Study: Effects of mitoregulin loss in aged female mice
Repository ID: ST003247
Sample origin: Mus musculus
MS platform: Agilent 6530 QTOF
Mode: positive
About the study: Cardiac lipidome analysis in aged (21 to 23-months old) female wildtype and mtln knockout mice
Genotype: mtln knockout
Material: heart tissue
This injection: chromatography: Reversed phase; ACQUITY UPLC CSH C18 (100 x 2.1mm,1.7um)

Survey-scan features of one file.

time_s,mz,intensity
237,575.374,6.4e3
237,728.817,5.0e3
237,767.830,3.9e3
237,437.895,2.6e3
237,942.583,2.6e3
237,686.457,2.5e3
237,394.281,2.3e3
237,768.165,2.1e3
237,351.256,2.0e3
237,402.337,1.9e3
237,597.392,3.6e3
237,514.320,2.9e3
237,487.350,2.8e3
237,471.797,2.5e3
237,353.336,2.3e3
238,504.388,1.3e4
238,766.827,6.7e3
238,649.401,4.7e3
238,512.339,2.5e3
238,973.083,2.0e3
239,575.624,8.0e3
239,547.115,6.8e3
239,460.272,4.3e3
239,587.375,3.9e3
239,405.278,3.8e3
239,643.756,2.6e3
239,515.335,2.1e3
240,308.295,1.9e4
240,433.242,8.1e3
240,554.175,6.0e3
240,588.044,3.7e3
240,682.437,3.6e3
240,555.371,2.7e3
240,488.308,2.5e3
240,371.101,2.4e3
240,460.901,2.2e3
240,550.350,2.0e3
240,256.227,1.5e4
240,546.865,5.2e3
240,553.367,4.8e3
